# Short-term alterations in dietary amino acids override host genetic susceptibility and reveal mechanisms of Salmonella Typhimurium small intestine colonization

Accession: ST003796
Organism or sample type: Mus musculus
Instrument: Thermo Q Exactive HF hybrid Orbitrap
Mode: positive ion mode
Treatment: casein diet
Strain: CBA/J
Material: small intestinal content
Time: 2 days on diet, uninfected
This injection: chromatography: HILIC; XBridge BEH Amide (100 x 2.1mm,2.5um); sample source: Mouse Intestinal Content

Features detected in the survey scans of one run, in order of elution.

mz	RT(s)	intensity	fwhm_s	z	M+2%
494.3241	93	1.9e6	4	1	-
598.4328	93	1.8e6	4	1	-
364.3207	93	1.7e6	4	1	-
336.2895	93	1.4e6	3	1	-
86.8241	93	1.3e6	4	-	-
469.2662	93	1.3e6	3	1	-
350.2685	93	1.2e6	4	-	-
538.3197	93	9.3e5	4	1	-
348.9435	93	9.2e5	4	-	-
346.2922	93	9.2e5	3	-	-
356.3155	93	9.0e5	4	-	-
345.6646	93	8.9e5	4	2	-
223.1540	93	8.0e5	4	-	-
563.3442	93	7.6e5	3	-	-
209.1384	93	6.5e5	3	-	-
285.2060	93	5.6e5	3	-	-
379.2242	93	5.4e5	3	-	-
532.2937	93	5.2e5	3	-	-
450.3576	93	5.2e5	4	-	-
418.2590	93	4.6e5	3	-	-
345.6576	93	4.5e5	4	-	-
162.0761	93	4.3e5	3	-	-
612.4105	93	2.0e6	4	1	-
628.4055	93	1.3e6	4	1	-
454.2927	93	1.1e6	3	-	-
530.3146	93	1.1e6	3	-	-
374.3627	93	1.0e6	4	-	-
343.2953	93	9.3e5	3	-	-
454.3527	93	8.5e5	3	1	-
91.0545	93	7.3e5	7	-	-
406.3313	93	7.2e5	3	-	-
114.0913	93	6.4e5	3	-	-
417.3364	93	6.2e5	3	-	-
292.2634	93	5.5e5	3	-	-
426.1943	93	5.5e5	4	-	-
375.3294	93	5.3e5	4	-	-
584.3431	93	5.0e5	2	-	-
344.2797	93	4.7e5	3	-	-
87.0740	93	4.6e5	4	-	-
479.2656	93	4.2e5	2	-	-
516.3002	94	2.5e6	4	-	-
591.3176	94	2.4e6	4	1	-
568.3399	94	2.2e6	4	1	13
523.3590	94	2.1e6	4	-	-
514.3025	94	2.1e6	5	-	-
529.2940	94	1.3e6	4	1	-
571.3410	94	8.6e5	4	-	-
468.3084	94	8.4e5	4	-	-
542.3244	94	6.7e5	4	-	-
371.0698	94	6.5e5	4	-	-
379.3037	94	5.4e5	4	-	-
189.1486	94	5.3e5	3	-	-
388.3420	94	4.7e5	2	-	-
700.3373	94	4.4e5	4	-	-
418.3316	94	7.8e5	3	1	-
566.3629	94	6.5e5	3	-	-
88.0761	94	6.4e5	3	-	-
343.3037	94	6.3e5	4	-	-
546.3454	94	5.7e5	4	-	-
522.3252	94	5.0e5	5	-	-
574.3603	94	5.8e5	5	-	-
536.3252	94	2.0e6	3	1	-
383.2943	94	4.4e5	2	-	-
997.5853	95	2.6e6	3	1	-
499.3200	95	1.6e6	5	-	-
1014.6106	95	6.2e5	3	1	-
517.3018	95	5.6e5	4	-	-
614.4263	95	5.9e5	4	-	-
126.0219	95	5.6e5	3	-	-
105.0699	95	5.1e5	6	-	-
480.3083	95	4.3e5	4	-	-
557.3338	95	6.1e5	3	-	-
494.2571	95	5.8e5	3	-	-
573.3569	96	1.6e6	6	-	-
556.3301	96	1.3e6	6	-	-
1016.6272	96	7.3e5	4	1	-
575.3725	96	6.6e5	5	1	-
520.3300	96	8.1e5	6	1	-
498.2685	96	4.9e5	6	1	-
995.5692	97	1.6e6	6	1	-
581.3548	97	1.0e6	5	-	-
1014.5829	97	6.5e5	6	1	-
129.3305	97	6.1e5	6	-	-
515.2869	97	1.9e6	6	1	-
247.1080	97	1.9e6	2	-	-
580.3514	97	3.3e6	6	-	-
1013.5793	97	1.2e6	5	-	-
545.3616	97	5.4e5	7	1	-
1030.6062	98	5.1e5	5	-	-
503.3147	100	1.4e6	8	1	5
522.2861	100	8.0e5	12	-	-
74.0964	102	3.0e6	2	-	-
97.0398	104	4.7e5	4	-	-
116.0705	104	4.6e5	3	1	-
116.0705	105	4.3e5	1	-	-
323.1965	106	4.2e5	7	1	-
74.0964	106	3.6e6	6	-	-
622.4311	106	6.7e5	5	-	-
363.2165	106	4.8e5	5	-	-
595.4034	106	1.8e6	5	1	-
130.1591	106	1.2e6	3	-	-
579.3794	106	6.4e5	4	-	-
599.3554	106	6.3e5	4	1	-
116.0705	106	5.5e5	18	-	-
621.4108	106	5.5e5	5	1	-
144.9822	107	5.7e5	12	-	-
334.2740	107	8.1e5	5	1	-
229.0975	107	9.4e5	9	-	-
626.4263	107	5.8e5	4	1	-
598.4314	108	3.0e6	4	1	8
346.2923	108	5.2e5	4	-	-
345.6645	108	4.7e5	4	-	-
348.9435	108	4.6e5	4	-	-
86.8232	109	1.5e6	4	-	-
86.8241	109	7.3e5	4	-	-
484.3633	109	6.8e5	6	1	-
130.1591	109	3.7e6	3	1	-
162.0761	109	4.7e5	33	-	-
612.4105	109	3.4e6	4	1	-
97.0398	109	1.6e6	5	-	-
372.3472	109	1.3e6	4	1	-
401.3414	109	1.1e6	4	1	-
436.3784	109	6.8e5	4	-	-
534.3459	110	1.0e6	4	1	9
456.3318	110	7.6e5	4	1	-
656.4367	110	6.7e5	4	1	-
595.3840	110	5.7e5	4	1	-
130.1591	110	2.6e6	2	-	-
482.3476	111	2.8e6	5	1	-
269.0898	111	1.5e6	5	-	-
230.1009	111	9.2e5	4	-	-
430.3163	111	9.0e5	4	1	12
336.2896	111	8.0e5	4	1	-
746.4047	111	7.2e5	4	1	-
515.1907	112	3.1e6	3	1	9
228.0911	112	5.0e5	4	-	-
371.3268	112	5.0e5	4	1	-
492.2025	112	2.8e6	4	-	-
291.1453	112	1.6e6	6	1	7
548.3252	112	1.5e6	6	1	-
350.2688	112	1.1e6	4	1	-
711.4216	112	9.4e5	4	1	9
155.1543	112	8.0e5	3	1	-
374.3627	112	7.7e5	5	1	-
292.1657	112	1.4e6	5	-	-
642.4211	112	1.2e6	6	1	9
374.2285	112	5.2e5	5	-	-
330.2637	112	9.4e5	4	1	-
744.3889	113	6.5e5	4	1	-
245.0922	113	4.6e5	8	-	-
641.3867	114	5.1e5	5	-	-
283.1750	114	4.2e5	8	-	-
300.2016	114	1.1e6	7	-	-
212.1493	114	8.3e5	2	-	-
344.2278	115	1.1e6	7	1	-
256.1754	115	8.4e5	7	-	-
239.1489	115	2.2e6	7	1	-
388.2539	115	9.0e5	8	-	-
212.1493	116	9.2e5	5	1	-
476.3066	116	6.1e5	8	1	-
245.1496	116	5.1e5	5	-	-
573.3567	116	5.1e5	11	1	-
614.4261	117	3.0e6	7	-	-
432.2802	117	7.8e5	8	-	-
124.0586	117	1.9e6	2	-	-
520.2703	117	5.9e5	16	-	-
124.0587	117	1.5e6	2	-	-
615.4295	117	1.0e6	7	-	-
400.2804	118	5.3e5	7	-	-
343.2954	119	8.5e5	9	1	-
298.0967	119	5.9e5	9	-	-
151.0965	120	1.7e6	3	-	-
595.3495	120	2.2e6	9	1	-
628.4053	120	1.2e6	11	1	8
74.0964	120	3.3e6	7	-	-
168.1231	120	5.6e5	7	-	-
79.0215	122	2.1e6	6	1	6
568.3398	122	1.5e6	12	1	-
121.0396	122	6.8e5	1	-	-
591.3176	123	1.6e6	17	1	-
550.3868	123	1.5e6	13	1	-
546.3554	123	8.7e5	14	-	-
544.3398	123	3.5e6	14	-	-
546.3094	123	4.3e5	10	1	-
529.2941	124	8.4e5	10	1	-
74.0964	124	3.2e6	5	-	-
548.3710	124	7.6e5	13	1	-
517.3216	124	6.4e5	15	-	-
139.0503	125	1.1e6	6	-	-
545.3432	125	1.1e6	14	1	-
166.0863	125	7.5e5	5	1	-
418.3315	125	7.2e5	11	-	-
116.0705	125	4.6e5	2	-	-
279.1339	126	1.4e6	5	-	-
121.0396	126	1.2e6	5	1	-
289.1393	126	1.4e6	6	-	-
517.3112	126	6.7e5	19	-	-
516.2998	126	2.3e6	11	-	-
536.3711	126	4.9e5	13	-	-
534.3095	127	3.6e6	11	1	-
514.3026	127	1.5e6	11	-	-
536.3253	127	1.4e6	14	1	-
552.4028	127	6.9e5	7	1	-
192.0689	127	6.9e5	5	-	-
122.0964	127	1.2e6	4	-	-
454.3528	127	4.9e5	10	-	-
517.3023	128	5.1e5	9	-	-
539.3902	128	4.6e5	11	-	-
510.3556	128	3.4e6	13	-	-
122.0964	129	1.2e6	2	1	-
496.3571	129	5.6e5	4	-	-
542.3242	129	4.5e5	13	-	-
538.3867	130	1.4e6	11	-	-
184.0734	130	8.7e5	14	-	-
526.3773	130	2.5e6	13	-	-
317.1343	130	1.7e6	7	-	-
511.3591	130	1.0e6	12	-	-
703.5749	130	5.8e5	8	1	-
147.0441	130	5.0e5	5	-	-
496.3610	130	1.0e6	5	1	-
369.0539	130	5.3e5	9	-	-
74.0964	131	3.2e6	3	-	-
518.3238	131	7.7e5	7	-	-
496.3183	132	9.7e5	8	1	-
508.3396	132	5.2e5	10	-	-
471.3540	132	4.5e5	18	-	-
997.5836	133	7.0e5	24	1	-
514.2660	133	6.6e5	7	-	-
127.0502	133	1.2e6	7	-	-
499.3199	133	1.2e6	13	-	-
102.1278	133	9.3e5	34	-	-
402.2849	133	9.3e5	8	1	-
92.0372	133	8.5e5	43	-	-
124.0828	133	8.4e5	12	-	-
510.3920	133	6.2e5	7	-	-
494.2567	133	4.7e5	12	-	-
494.3242	134	2.0e6	11	1	40
436.2692	134	4.3e5	8	-	-
484.2999	136	1.2e6	27	-	-
484.2893	136	1.1e6	26	-	-
500.3216	136	5.5e5	20	-	-
556.2574	136	1.5e6	9	1	-
102.1278	137	7.7e5	35	-	-
74.0964	137	2.4e6	6	-	-
522.3363	138	6.7e5	5	-	-
500.3577	138	5.4e5	10	1	-
517.3526	138	6.5e5	7	-	-
392.2541	138	6.0e5	14	1	-
545.3616	139	5.1e5	18	-	-
500.2825	139	4.8e5	14	-	-
139.0502	139	1.5e6	1	-	-
480.3084	139	4.6e5	12	-	-
483.3274	140	1.7e6	13	-	-
522.2862	141	8.2e5	28	-	-
500.2865	141	4.5e5	10	-	-
125.0739	141	4.3e5	15	-	-
517.3126	141	7.1e5	2	-	-
516.2893	141	7.1e5	12	-	-
561.3370	141	6.2e5	8	-	-
121.0395	141	4.5e5	1	-	-
517.3078	142	7.0e5	14	-	-
1017.6304	142	6.0e5	11	-	-
981.6202	142	4.2e5	12	1	-
502.3102	142	2.8e6	18	-	-
498.2685	143	7.1e5	14	-	-
126.0219	143	7.1e5	18	-	-
498.2789	143	6.8e5	12	-	-
638.3468	143	1.7e6	6	-	-
996.5725	143	1.5e6	13	-	-
503.3032	143	7.9e5	13	-	-
129.3305	143	7.4e5	19	-	-
531.3322	143	5.0e5	4	-	-
140.0536	143	2.5e6	4	1	-
468.3084	144	1.0e6	14	-	-
502.2997	144	2.7e6	16	-	-
639.3503	144	6.5e5	5	-	-
515.2869	144	3.5e6	14	-	-
995.5692	144	2.4e6	13	-	-
121.0396	144	9.3e5	6	-	-
652.3261	144	5.2e5	6	-	-
301.1182	144	5.5e5	9	1	-
516.2793	145	5.6e5	13	-	-
478.2623	145	8.0e5	37	-	-
581.3547	145	1.4e6	17	-	-
1013.5796	146	3.0e6	17	-	-
1016.6271	146	8.6e5	15	-	-
1030.6062	146	1.2e6	12	-	-
520.3295	146	1.1e6	16	-	-
517.3533	146	7.3e5	2	1	-
1015.5833	146	6.2e5	15	-	-
531.3320	146	5.0e5	4	1	-
466.2788	146	1.6e6	21	1	-
462.2669	146	6.1e5	12	-	-
91.0545	146	5.4e5	17	-	-
533.3057	146	3.1e6	32	-	-
346.1972	147	1.5e6	6	1	-
870.5545	147	5.5e5	12	-	-
457.3383	147	2.0e6	13	-	-
454.2928	147	1.4e6	13	-	-
621.2656	147	4.4e5	7	1	-
1014.5829	147	1.9e6	15	-	-
573.3569	147	8.3e5	16	-	-
1031.6094	147	7.6e5	11	-	-
468.3448	147	7.5e5	8	-	-
517.3542	147	5.8e5	4	-	-
132.8253	147	4.8e5	32	-	-
1009.5483	147	4.3e5	3	1	-
502.2553	149	7.9e5	9	-	-
575.3726	149	7.8e5	16	-	-
481.2815	149	4.6e5	19	-	-
151.0754	149	4.9e5	9	-	-
458.3417	149	5.4e5	12	-	-
228.1959	149	4.2e5	28	-	-
497.3042	150	5.7e5	15	-	-
556.3301	150	1.2e6	14	-	-
656.3137	150	7.0e5	10	1	-
517.3538	151	4.9e5	2	-	-
387.1583	151	4.7e5	11	-	-
420.1797	151	4.2e5	4	1	-
358.2699	151	3.1e6	13	-	-
176.0740	151	6.1e5	1	-	-
517.3127	152	4.2e5	2	-	-
443.3228	152	1.7e6	10	1	-
243.1340	152	6.0e5	8	-	-
455.3226	152	5.5e5	8	1	-
457.2115	152	1.2e6	11	1	7
450.2671	152	7.5e5	20	-	-
542.2418	152	5.7e5	9	1	9
176.0740	152	1.0e6	1	-	-
359.2732	153	6.2e5	11	-	-
303.1702	153	6.3e5	10	-	-
985.5849	153	6.2e5	11	-	-
560.3357	154	8.6e5	6	-	-
385.1427	155	6.8e5	12	-	-
176.0741	156	3.1e6	4	-	-
92.0372	156	8.8e5	14	-	-
546.3202	156	6.0e5	7	-	-
74.0964	157	2.8e6	3	-	-
373.1427	157	5.9e5	10	1	-
566.3358	157	8.3e5	18	1	-
376.2263	157	4.3e5	4	-	-
925.5198	157	6.9e5	7	1	-
92.0372	160	7.0e5	3	-	-
100.1122	160	4.6e5	8	-	-
371.1271	160	1.0e6	11	-	-
92.0372	161	6.4e5	1	-	-
346.2223	161	5.4e5	8	1	-
74.0964	161	3.1e6	3	-	-
555.3097	161	4.8e5	9	-	-
559.3411	163	7.5e5	17	-	-
332.1815	163	1.2e6	6	1	-
376.2259	163	5.5e5	3	-	-
261.1445	164	1.0e6	5	-	-
392.2542	164	6.6e5	14	1	-
531.3338	164	5.2e5	12	1	-
531.2859	164	4.3e5	13	1	-
483.3429	165	1.2e6	7	-	-
466.3164	165	2.1e6	8	1	6
378.2386	165	1.3e6	11	1	-
486.2882	165	9.8e5	19	1	7
1027.5589	166	8.0e5	9	1	-
536.2651	166	1.1e6	11	-	-
246.1701	167	1.5e6	9	1	4
630.4211	167	7.8e5	10	1	9
177.0911	167	4.9e5	9	-	-
92.0372	168	7.7e5	9	-	-
116.0706	168	4.8e5	15	-	-
253.1067	169	7.7e5	9	1	-
553.2943	170	4.5e5	10	-	-
97.0762	170	4.4e5	8	-	-
344.2067	171	4.6e5	8	1	-
514.3600	171	5.4e5	13	1	-
376.2227	172	9.0e5	13	1	-
92.0372	172	8.5e5	32	-	-
494.2844	173	1.7e6	10	-	-
677.3690	173	4.8e5	14	-	-
116.0705	173	4.9e5	6	-	-
102.1278	174	5.4e5	7	-	-
302.1961	176	1.3e6	6	-	-
74.0964	178	1.8e6	5	-	-
473.2793	178	7.0e5	11	-	-
560.3351	179	6.6e5	11	-	-
83.0608	179	6.0e5	7	-	-
441.3071	180	1.5e6	11	-	-
534.3521	180	6.7e5	4	-	-
126.0219	181	2.0e6	5	-	-
774.9472	181	8.5e5	7	-	-
534.3520	181	6.9e5	2	-	-
442.3108	181	4.7e5	8	-	-
417.2342	182	6.1e5	6	-	-
516.2812	182	6.0e5	3	-	-
533.3493	182	2.4e6	8	-	-
533.3456	182	1.4e6	8	-	-
773.9444	182	1.3e6	16	-	-
516.3173	182	6.5e5	5	-	-
1042.1064	183	5.6e5	14	-	-
533.3015	183	3.1e6	19	1	-
791.9730	183	4.3e5	13	-	-
91.0545	184	8.6e5	18	-	-
783.9602	184	7.1e5	10	-	-
